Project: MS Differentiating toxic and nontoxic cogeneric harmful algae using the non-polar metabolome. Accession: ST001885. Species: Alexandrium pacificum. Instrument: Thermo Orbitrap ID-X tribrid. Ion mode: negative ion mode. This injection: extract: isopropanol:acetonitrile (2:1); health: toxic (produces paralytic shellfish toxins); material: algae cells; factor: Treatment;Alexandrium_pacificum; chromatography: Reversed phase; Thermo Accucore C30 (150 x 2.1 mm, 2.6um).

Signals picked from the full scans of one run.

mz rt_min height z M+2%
750.670 4.54 1.2e5 - -
840.582 4.55 6.1e5 1 13
1297.942 4.55 4.5e5 1 36
1385.070 4.55 2.3e5 1 55
674.467 4.55 2.1e5 - -
555.441 4.55 2.0e5 1 -
841.656 4.55 1.9e5 - -
815.514 4.55 1.9e5 - -
239.060 4.55 1.8e5 - -
1485.102 4.55 1.5e5 1 67
521.470 4.55 1.5e5 - -
1323.941 4.55 1.4e5 1 -
862.597 4.56 1.5e5 - -
805.551 4.56 1.3e5 - -
942.620 4.56 1.2e5 - -
788.545 4.57 6.3e5 1 12
953.652 4.57 4.0e5 1 -
551.506 4.57 1.6e5 1 -
804.548 4.57 1.4e5 - -
566.478 4.58 3.2e5 1 -
844.595 4.58 3.1e5 1 -
550.494 4.58 1.5e5 - -
765.483 4.58 1.4e5 - -
800.589 4.59 5.8e5 1 -
769.468 4.59 1.7e5 1 -
624.520 4.59 1.2e5 - -
816.540 4.60 1.3e5 1 -
683.490 4.60 1.2e5 - -
690.492 4.61 2.4e5 1 -
576.499 4.61 1.9e5 1 -
909.517 4.61 1.5e5 - -
818.556 4.61 1.4e5 1 -
790.532 4.61 1.3e5 - -
774.574 4.62 4.2e5 1 -
798.610 4.62 3.6e5 1 -
612.476 4.62 3.2e5 1 29
887.520 4.62 3.1e5 1 -
549.490 4.62 3.0e5 - -
1132.627 4.62 3.0e5 1 34
736.483 4.62 2.8e5 1 -
774.529 4.63 6.2e5 - -
742.563 4.63 4.9e5 1 13
830.564 4.63 2.6e5 1 -
650.536 4.63 1.5e5 1 -
581.022 4.63 1.1e5 - -
727.496 4.64 4.9e5 1 -
844.571 4.64 3.2e5 1 -
702.507 4.64 3.2e5 - -
665.609 4.64 2.1e5 1 -
783.521 4.64 1.6e5 1 -
879.578 4.64 1.6e5 1 -
842.555 4.65 3.2e5 1 -
637.552 4.65 1.4e5 - -
726.500 4.65 1.4e5 - -
827.528 4.65 1.3e5 1 -
901.566 4.65 1.2e5 1 -
703.496 4.65 4.0e5 1 -
824.553 4.65 3.9e5 1 -
759.521 4.65 3.0e5 1 -
775.532 4.65 2.9e5 - -
749.492 4.65 2.8e5 1 -
873.498 4.65 2.6e5 1 -
823.550 4.65 1.3e5 - -
644.493 4.66 7.1e5 1 -
734.519 4.66 2.6e5 1 -
802.531 4.66 2.1e5 - -
702.508 4.67 6.0e5 1 11
780.509 4.67 4.2e5 1 -
1311.081 4.69 2.7e5 1 54
656.502 4.69 2.0e5 - -
743.532 4.69 1.7e5 - -
663.568 4.69 1.6e5 - -
640.625 4.69 1.3e5 - -
674.517 4.70 4.0e5 1 -
751.693 4.70 3.0e5 1 -
1252.044 4.70 2.7e5 1 -
1337.097 4.70 2.1e5 1 56
745.537 4.70 1.8e5 - -
800.545 4.70 1.6e5 - -
703.527 4.70 1.5e5 - -
1214.025 4.70 1.3e5 1 -
798.511 4.70 1.1e5 - -
760.504 4.71 2.7e5 1 -
566.478 4.71 2.5e5 1 -
704.547 4.71 2.2e5 1 -
843.672 4.71 1.9e5 1 -
689.584 4.71 1.8e5 1 -
677.515 4.71 1.4e5 1 -
673.521 4.71 1.1e5 - -
630.507 4.71 1.1e5 - -
669.436 4.72 5.6e5 1 -
1097.880 4.72 4.2e5 1 31
1074.621 4.72 1.9e5 1 -
806.525 4.72 1.8e5 - -
754.563 4.72 1.8e5 1 -
649.447 4.72 1.3e5 - -
507.443 4.72 1.2e5 - -
937.611 4.72 1.2e5 1 -
1123.880 4.72 1.2e5 - -
682.518 4.72 1.1e5 - -
1366.061 4.73 1.8e5 - -
1096.883 4.73 1.6e5 - -
1186.045 4.73 1.5e5 1 -
668.440 4.73 1.3e5 - -
1365.057 4.73 1.3e5 - -
300.992 4.73 1.1e5 - -
561.036 4.73 1.1e5 - -
844.595 4.74 3.3e5 1 -
760.450 4.74 1.3e5 - -
646.472 4.75 4.7e5 1 -
959.913 4.75 1.7e5 1 -
829.521 4.76 3.5e5 1 -
939.911 4.76 2.4e5 1 -
897.509 4.76 1.3e5 - -
170.833 4.76 1.2e5 - -
565.456 4.77 4.7e5 1 -
1008.615 4.77 3.8e5 1 -
514.460 4.77 3.0e5 1 -
1250.945 4.77 1.2e5 1 -
924.657 4.77 4.8e5 1 20
654.531 4.77 2.5e5 1 -
1240.020 4.77 1.6e5 1 -
867.545 4.77 1.2e5 1 -
1403.414 4.77 1.2e5 - -
1161.976 4.78 6.7e5 1 37
684.524 4.78 5.7e5 - -
963.626 4.78 2.4e5 1 -
823.482 4.78 2.2e5 1 -
650.617 4.78 1.9e5 - -
686.477 4.78 1.6e5 - -
1085.945 4.78 1.5e5 1 -
633.473 4.78 1.5e5 - -
676.484 4.79 6.8e5 - -
1007.612 4.79 6.2e5 - -
699.476 4.79 5.5e5 1 34
855.537 4.79 5.4e5 1 -
401.005 4.79 1.1e5 - -
709.505 4.80 6.5e5 1 15
752.515 4.80 3.6e5 - -
745.468 4.80 3.1e5 1 -
830.592 4.80 2.2e5 1 -
853.620 4.80 1.8e5 1 -
1249.943 4.80 1.6e5 - -
765.636 4.80 1.6e5 - -
856.579 4.80 1.6e5 1 -
923.525 4.80 1.4e5 - -
1124.660 4.81 4.2e5 1 25
769.547 4.81 3.1e5 1 -
685.527 4.81 2.8e5 - -
679.624 4.81 2.8e5 - -
627.465 4.81 2.5e5 1 -
979.668 4.81 1.6e5 - -
1325.974 4.81 1.5e5 1 -
841.656 4.81 1.1e5 - -
693.640 4.82 3.0e5 1 -
636.521 4.82 2.8e5 1 -
159.975 4.82 2.0e5 - -
980.671 4.82 1.6e5 - -
889.545 4.82 1.5e5 1 -
941.616 4.82 1.1e5 1 -
649.614 4.83 4.3e5 - -
843.527 4.83 4.2e5 1 23
661.614 4.83 4.1e5 - -
663.629 4.83 3.4e5 1 -
662.617 4.83 3.0e5 1 -
549.490 4.83 2.2e5 1 -
1001.971 4.83 1.9e5 1 -
1275.958 4.83 1.5e5 1 -
779.547 4.83 1.3e5 - -
737.569 4.83 1.2e5 - -
1111.961 4.83 1.1e5 - -
513.457 4.84 3.1e5 - -
689.500 4.84 2.1e5 1 -
842.555 4.84 1.9e5 1 -
493.464 4.84 1.9e5 1 -
581.457 4.84 1.9e5 1 -
659.489 4.84 1.7e5 1 -
680.628 4.84 1.5e5 - -
593.587 4.84 1.3e5 1 -
702.500 4.85 5.6e5 - -
637.461 4.85 4.1e5 1 -
844.571 4.85 1.8e5 1 -
194.989 4.85 1.1e5 - -
771.484 4.86 3.1e5 1 -
677.515 4.86 2.0e5 1 -
728.524 4.86 1.1e5 - -
825.566 4.87 2.1e5 1 34
903.582 4.88 4.1e5 1 18
729.531 4.88 2.6e5 1 -
845.688 4.88 2.0e5 1 -
775.507 4.88 1.2e5 1 34
440.998 4.89 1.1e5 - -
173.436 4.89 1.1e5 - -
899.514 4.89 1.3e5 1 -
467.014 4.89 1.1e5 - -
351.008 4.89 1.1e5 - -
829.543 4.90 2.2e5 1 -
750.529 4.92 6.4e5 1 9
323.013 4.92 1.6e5 - -
624.520 4.93 2.3e5 1 -
991.631 4.94 3.0e5 1 -
692.508 4.94 1.4e5 - -
721.468 4.95 4.5e5 1 -
652.484 4.96 4.4e5 - -
720.472 4.96 1.1e5 - -
299.099 4.97 5.0e5 - -
666.531 4.97 1.9e5 1 -
756.578 4.97 1.4e5 - -
627.464 4.98 2.5e5 1 -
870.548 4.99 2.1e5 - -
692.547 4.99 1.7e5 1 -
654.531 4.99 1.4e5 - -
683.489 4.99 1.2e5 - -
709.505 5.00 2.3e5 1 -
637.462 5.00 2.0e5 1 -
797.467 5.00 1.8e5 - -
843.672 5.00 1.7e5 - -
830.636 5.00 1.4e5 1 -
699.476 5.01 3.0e5 1 29
823.483 5.01 2.5e5 1 -
703.563 5.01 1.8e5 1 -
726.500 5.01 1.8e5 - -
673.460 5.01 1.2e5 - -
855.537 5.01 4.2e5 1 14
719.656 5.01 3.1e5 1 18
752.516 5.01 2.4e5 - -
923.525 5.01 1.7e5 1 -
821.500 5.01 1.5e5 - -
721.574 5.01 1.2e5 - -
563.504 5.02 2.3e5 - -
955.668 5.03 3.1e5 1 -
523.474 5.04 1.9e5 1 -
674.536 5.04 1.8e5 1 -
606.510 5.04 1.8e5 1 -
212.911 5.04 1.4e5 - -
814.561 5.05 3.0e5 1 -
739.516 5.05 1.8e5 1 -
747.589 5.05 1.6e5 - -
795.484 5.05 1.6e5 1 -
989.713 5.05 1.3e5 - -
651.568 5.06 1.8e5 1 -
248.961 5.07 3.5e5 - -
772.487 5.07 2.2e5 - -
659.489 5.07 1.7e5 - -
706.563 5.07 1.6e5 1 -
675.630 5.07 1.4e5 - -
767.579 5.07 1.2e5 1 -
702.500 5.08 6.8e5 - -
635.598 5.08 5.0e5 1 -
1301.975 5.08 1.6e5 1 45
769.511 5.08 1.1e5 - -
677.584 5.09 3.8e5 1 13
681.531 5.09 2.1e5 1 -
988.710 5.09 1.8e5 - -
655.515 5.09 1.6e5 1 -
593.082 5.09 1.5e5 2 -
773.467 5.09 1.5e5 - -
493.464 5.09 1.1e5 - -
605.587 5.10 5.1e5 1 -
771.484 5.10 4.8e5 - -
1005.683 5.10 4.7e5 1 33
716.524 5.11 4.3e5 1 -
703.599 5.11 3.4e5 1 -
818.592 5.11 3.4e5 1 -
698.540 5.11 2.2e5 1 -
607.603 5.11 1.5e5 1 -
239.060 5.12 1.2e5 - -
972.715 5.12 1.1e5 1 -
639.484 5.13 4.3e5 - -
789.625 5.13 1.9e5 1 -
728.515 5.13 1.4e5 - -
729.512 5.14 4.7e5 1 -
844.607 5.14 3.4e5 1 18
779.652 5.15 5.8e5 1 17
797.499 5.15 1.6e5 - -
537.018 5.15 1.1e5 - -
523.002 5.15 1.1e5 - -
774.465 5.16 5.0e5 1 13
337.029 5.16 1.3e5 - -
273.017 5.16 1.2e5 - -
728.475 5.17 2.8e5 1 -
1080.698 5.17 1.6e5 1 -
855.559 5.17 1.5e5 1 -
759.551 5.17 1.3e5 1 -
368.999 5.17 1.2e5 - -
653.480 5.20 4.4e5 1 -
1227.670 5.20 3.5e5 1 28
627.465 5.20 3.2e5 1 -
687.507 5.20 1.8e5 - -
721.468 5.20 1.6e5 1 -
640.487 5.20 1.5e5 - -
613.331 5.20 1.3e5 2 -
800.481 5.20 1.2e5 - -
695.452 5.20 1.1e5 - -
753.555 5.21 2.8e5 1 24
1436.166 5.21 1.9e5 1 41
831.572 5.21 1.7e5 1 -
710.519 5.21 1.3e5 - -
649.513 5.22 3.1e5 1 -
652.484 5.22 1.1e5 - -
695.503 5.23 5.5e5 1 -
686.503 5.23 3.9e5 - -
853.554 5.23 2.9e5 1 -
749.534 5.23 2.6e5 1 -
993.647 5.23 2.4e5 1 35
511.485 5.23 1.9e5 - -
571.497 5.24 3.5e5 1 35
1066.655 5.25 4.5e5 1 34
584.525 5.25 2.6e5 1 -
537.490 5.25 2.2e5 - -
1035.643 5.25 2.1e5 1 -
577.520 5.25 2.0e5 1 -
731.594 5.25 1.8e5 1 -
777.698 5.25 1.5e5 - -
791.641 5.25 1.3e5 - -
727.494 5.25 1.2e5 - -
1278.975 5.25 1.2e5 - -
565.520 5.25 1.1e5 - -
747.484 5.26 7.1e5 1 -
622.541 5.26 2.5e5 - -
653.500 5.26 2.1e5 - -
1252.977 5.26 2.1e5 - -
746.487 5.26 1.8e5 - -
509.495 5.26 1.8e5 - -
843.537 5.26 1.3e5 - -
1279.973 5.26 3.6e5 1 35
625.460 5.26 3.2e5 1 37
855.636 5.26 3.1e5 1 -
667.515 5.26 2.6e5 - -
705.640 5.26 2.0e5 1 -
507.479 5.26 1.9e5 - -
563.504 5.26 1.9e5 - -
523.511 5.26 1.8e5 1 -
1225.981 5.26 1.8e5 1 -
706.563 5.26 1.6e5 1 -
926.536 5.26 1.4e5 1 -
747.589 5.26 1.3e5 - -
638.536 5.26 1.1e5 - -
1018.660 5.26 1.1e5 - -
255.233 5.27 1.8e5 - -
636.601 5.27 1.6e5 - -
858.548 5.28 5.3e5 1 19
685.537 5.28 2.3e5 - -
923.642 5.28 1.7e5 - -
1490.058 5.28 1.4e5 1 -
580.494 5.28 1.3e5 - -
1544.021 5.29 5.0e5 1 64
1699.092 5.29 3.2e5 1 50
1021.516 5.30 6.8e5 1 17
1577.078 5.30 3.0e5 1 75
943.501 5.30 2.5e5 1 -
173.435 5.30 1.8e5 - -
628.552 5.31 2.8e5 1 -
1132.825 5.31 2.1e5 1 29
1067.507 5.31 1.5e5 1 -
705.512 5.32 6.4e5 1 14
1862.060 5.32 5.0e5 1 -
1725.107 5.32 3.5e5 1 99
1570.036 5.32 1.7e5 1 73
704.515 5.32 1.6e5 - -
661.505 5.32 1.1e5 - -
952.551 5.33 2.8e5 - -
1634.161 5.33 1.7e5 1 58
1382.771 5.33 1.2e5 1 -
801.565 5.34 3.3e5 1 -
722.503 5.35 2.6e5 1 -
598.497 5.36 2.6e5 1 27
676.513 5.36 2.6e5 1 -
691.661 5.36 2.1e5 1 -
1479.041 5.36 1.4e5 1 63
1594.036 5.37 4.0e5 1 74
560.481 5.37 3.9e5 1 35
684.487 5.37 2.3e5 - -
789.625 5.37 1.8e5 1 -
832.562 5.37 1.4e5 - -
831.559 5.37 1.4e5 - -
844.607 5.37 1.3e5 1 -
787.552 5.37 2.1e5 1 -
614.517 5.37 1.9e5 1 -
638.497 5.37 1.6e5 - -
779.652 5.37 1.5e5 - -
1353.008 5.37 1.2e5 - -
945.648 5.37 1.2e5 1 -
965.673 5.37 1.1e5 - -
439.416 5.37 1.1e5 - -
797.499 5.38 6.7e5 1 -
905.652 5.38 6.6e5 1 17
1354.005 5.38 5.9e5 1 40
799.482 5.38 4.7e5 1 -
605.587 5.38 2.8e5 - -
796.503 5.38 1.8e5 - -
1006.939 5.38 1.3e5 - -
667.515 5.39 4.3e5 1 -
248.961 5.39 3.3e5 - -
1380.004 5.39 2.7e5 1 46
995.663 5.39 2.5e5 - -
694.524 5.39 2.4e5 - -
1059.715 5.39 1.9e5 1 -
692.519 5.39 1.2e5 - -
759.615 5.39 1.2e5 1 -
